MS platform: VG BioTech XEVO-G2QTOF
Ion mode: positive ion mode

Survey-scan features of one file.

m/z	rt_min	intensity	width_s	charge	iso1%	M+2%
171.138	3.35	2.7e2	7	-	-	-
481.196	3.35	2.5e2	12	-	-	-
111.019	3.35	2.0e2	14	-	-	-
167.069	3.35	1.7e2	16	-	-	-
167.108	3.37	6.0e2	8	-	-	-
199.132	3.37	5.9e2	11	-	-	-
245.094	3.37	5.1e2	9	-	-	-
707.176	3.37	4.1e2	7	-	-	-
193.086	3.37	2.9e2	10	-	-	-
579.203	3.37	1.3e2	11	-	-	-
181.089	3.37	1.1e2	9	-	-	-
661.183	3.39	4.4e2	6	-	-	-
157.049	3.39	4.4e2	6	-	-	-
372.129	3.39	3.3e2	10	-	-	-
169.049	3.39	2.4e2	7	-	-	-
463.125	3.39	2.2e2	12	-	-	-
603.219	3.43	3.1e2	16	-	-	-
499.143	3.43	2.7e2	16	-	-	-
139.038	3.43	2.5e2	10	-	-	-
652.237	3.43	2.1e2	15	-	-	-
217.162	3.43	1.3e2	12	-	-	-
507.211	3.45	2.8e2	5	-	-	-
491.172	3.45	2.3e2	6	-	-	-
151.073	3.47	4.9e2	4	-	-	-
121.100	3.47	4.6e2	11	-	-	-
85.064	3.47	4.0e2	10	-	-	-
145.100	3.47	3.3e2	8	-	-	-
193.123	3.47	2.6e2	13	-	-	-
181.124	3.47	2.3e2	14	-	-	-
199.148	3.47	1.8e2	10	-	-	-
693.278	3.47	1.7e2	12	-	-	-
169.086	3.47	1.7e2	14	-	-	-
137.095	3.49	4.9e2	6	-	-	-
451.162	3.49	4.7e2	10	-	-	-
123.116	3.49	4.4e2	8	-	-	-
389.223	3.49	2.0e2	9	-	-	-
609.170	3.49	1.8e2	8	-	-	-
153.090	3.49	1.5e2	9	-	-	-
549.260	3.51	3.7e2	12	-	-	-
131.084	3.51	2.5e2	16	-	-	-
707.193	3.51	2.3e2	9	-	-	-
595.181	3.53	5.6e2	9	-	-	-
145.049	3.53	3.4e2	7	-	-	-
151.112	3.53	2.3e2	9	-	-	-
137.059	3.53	1.6e2	19	-	-	-
549.161	3.57	3.2e2	10	-	-	-
860.314	3.57	2.7e2	7	-	-	-
205.124	3.57	2.6e2	7	-	-	-
253.147	3.57	1.3e2	10	-	-	-
209.116	3.58	4.2e2	10	-	-	-
627.171	3.58	4.0e2	11	-	-	-
191.104	3.58	3.6e2	3	-	-	-
803.201	3.60	5.8e2	4	-	-	-
173.059	3.60	5.7e2	7	-	-	-
551.265	3.60	3.9e2	5	-	-	-
158.004	3.60	3.7e2	18	-	-	-
224.168	3.60	3.3e2	4	-	-	-
628.248	3.60	2.4e2	6	-	-	-
620.254	3.60	2.3e2	14	-	-	-
109.101	3.60	1.9e2	18	-	-	-
355.103	3.61	5.8e2	14	-	-	-
217.085	3.61	5.0e2	4	-	-	-
369.135	3.61	4.4e2	3	-	-	-
465.170	3.61	3.5e2	12	-	-	-
522.198	3.61	3.2e2	3	-	-	-
325.116	3.61	2.9e2	8	-	-	-
121.063	3.61	1.3e2	10	-	-	-
155.109	3.63	4.5e2	10	-	-	-
223.133	3.63	3.5e2	13	-	-	-
633.230	3.63	3.5e2	10	1	52	-
208.066	3.63	2.4e2	3	-	-	-
504.197	3.63	2.2e2	16	-	-	-
343.140	3.63	1.3e2	5	-	-	-
129.126	3.64	2.1e2	5	-	-	-
353.192	3.64	2.0e2	3	-	-	-
552.272	3.64	1.9e2	4	-	-	-
606.254	3.64	1.9e2	8	-	-	-
169.976	3.64	1.7e2	8	-	-	-
356.112	3.64	1.4e2	10	-	-	-
509.173	3.64	1.1e2	8	-	-	-
193.088	3.65	1.4e2	11	-	-	-
622.263	3.69	6.0e2	14	-	-	-
449.103	3.69	5.2e2	6	-	-	-
625.290	3.69	5.0e2	10	1	29	-
621.259	3.69	5.0e2	6	-	-	-
678.234	3.69	3.8e2	7	-	-	-
130.965	3.69	2.2e2	13	-	-	-
709.195	3.69	2.1e2	8	-	-	-
125.096	3.69	2.1e2	21	-	-	-
871.243	3.69	2.0e2	7	-	-	-
169.120	3.70	3.6e2	13	-	-	-
704.267	3.70	2.7e2	9	-	-	-
153.090	3.70	2.1e2	38	-	-	-
219.101	3.70	1.8e2	14	-	-	-
852.285	3.71	2.7e2	10	-	-	-
537.207	3.71	2.5e2	4	-	-	-
149.094	3.71	2.3e2	8	-	-	-
111.019	3.71	2.2e2	12	-	-	-
694.234	3.71	2.2e2	16	-	-	-
608.276	3.71	2.1e2	10	-	-	-
484.196	3.71	1.9e2	9	-	-	-
172.095	3.71	1.7e2	7	-	-	-
540.191	3.71	1.6e2	9	-	-	-
626.288	3.71	1.6e2	7	-	-	-
577.170	3.73	4.2e2	4	-	-	-
147.116	3.73	3.7e2	14	-	-	-
181.124	3.73	2.6e2	10	-	-	-
589.259	3.73	1.7e2	6	-	-	-
519.240	3.73	1.3e2	7	-	-	-
707.243	3.75	3.5e2	5	-	-	-
173.129	3.75	2.4e2	5	-	-	-
325.109	3.75	1.3e2	7	-	-	-
517.136	3.76	5.0e2	10	-	-	-
417.162	3.76	4.5e2	6	-	-	-
855.294	3.76	3.1e2	8	-	-	-
699.255	3.76	1.4e2	9	-	-	-
251.143	3.78	4.8e2	10	-	-	-
638.250	3.78	3.9e2	13	-	-	-
233.151	3.78	2.9e2	7	-	-	-
638.230	3.82	2.0e2	12	-	-	-
201.163	3.82	1.2e2	7	-	-	-
151.111	3.84	5.5e2	7	-	-	-
535.262	3.84	5.0e2	12	-	-	-
369.125	3.84	3.0e2	7	-	-	-
107.086	3.84	2.8e2	14	-	-	-
426.166	3.84	1.9e2	9	-	-	-
183.100	3.84	1.5e2	17	-	-	-
371.145	3.87	3.3e2	6	-	-	-
182.985	3.91	2.9e2	10	-	-	-
429.170	3.91	2.8e2	7	-	-	-
435.168	3.96	3.6e2	15	-	-	-
181.121	3.96	2.4e2	13	-	-	-
111.020	3.96	2.1e2	9	-	-	-
130.966	3.96	2.0e2	31	-	-	-
583.329	3.98	4.9e2	11	-	-	-
577.285	3.98	4.6e2	9	-	-	-
121.065	3.98	1.8e2	18	-	-	-
355.106	3.98	1.7e2	8	-	-	-
634.225	4.00	5.7e2	13	-	-	-
207.062	4.00	5.0e2	8	-	-	-
579.205	4.00	3.7e2	13	-	-	-
834.269	4.00	3.0e2	11	-	-	-
498.262	4.00	2.6e2	7	-	-	-
681.206	4.00	2.3e2	8	-	-	-
652.245	4.02	6.0e2	9	-	-	-
163.148	4.02	3.5e2	9	-	-	-
578.307	4.02	2.9e2	6	-	-	-
225.146	4.02	2.9e2	12	-	-	-
654.265	4.02	1.3e2	16	-	-	-
688.259	4.04	5.4e2	5	-	-	-
689.263	4.04	4.3e2	9	-	-	-
235.171	4.04	3.6e2	6	-	-	-
221.152	4.04	3.2e2	29	-	-	-
151.114	4.04	3.1e2	10	-	-	-
754.346	4.04	2.7e2	6	-	-	-
163.111	4.04	1.5e2	28	-	-	-
135.116	4.08	4.0e2	16	-	-	-
427.174	4.08	4.0e2	13	-	-	-
205.121	4.08	3.7e2	12	-	-	-
175.148	4.08	3.7e2	17	-	-	-
951.361	4.11	4.5e2	12	-	-	-
135.079	4.11	3.8e2	10	-	-	-
589.263	4.11	3.0e2	15	-	-	-
121.100	4.11	2.4e2	21	-	-	-
149.132	4.13	5.2e2	9	-	-	-
662.276	4.16	1.4e2	10	-	-	-
668.233	4.20	6.0e2	9	-	-	-
492.193	4.20	2.4e2	7	-	-	-
565.224	4.20	2.0e2	14	-	-	-
949.371	4.22	3.7e2	9	1	86	-
581.220	4.22	3.2e2	10	-	-	-
251.126	4.22	3.0e2	17	-	-	-
219.173	4.22	2.9e2	16	-	-	-
189.128	4.22	2.9e2	13	-	-	-
109.101	4.22	2.0e2	25	-	-	-
419.175	4.22	1.1e2	12	-	-	-
637.223	4.24	1.8e2	11	-	-	-
161.130	4.24	1.7e2	9	-	-	-
665.196	4.26	2.1e2	6	-	-	-
522.203	4.26	1.6e2	12	-	-	-
127.038	4.26	1.2e2	15	-	-	-
852.291	4.27	4.6e2	8	-	-	-
527.191	4.27	2.9e2	8	-	-	-
509.175	4.27	2.7e2	12	-	-	-
387.207	4.27	2.4e2	10	-	-	-
165.128	4.27	2.0e2	18	-	-	-
792.287	4.27	1.6e2	6	-	-	-
529.210	4.29	5.3e2	6	1	38	-
858.367	4.29	3.9e2	6	-	-	-
369.117	4.29	3.8e2	13	-	-	-
211.161	4.29	3.1e2	7	-	-	-
723.301	4.29	3.0e2	10	-	-	-
387.199	4.29	2.8e2	11	-	-	-
673.261	4.29	2.0e2	12	-	-	-
465.199	4.29	1.9e2	9	-	-	-
793.280	4.29	1.7e2	29	-	-	-
130.049	4.29	1.3e2	29	-	-	-
249.147	4.29	1.3e2	12	-	-	-
417.151	4.33	1.8e2	14	-	-	-
413.179	4.33	1.7e2	19	-	-	-
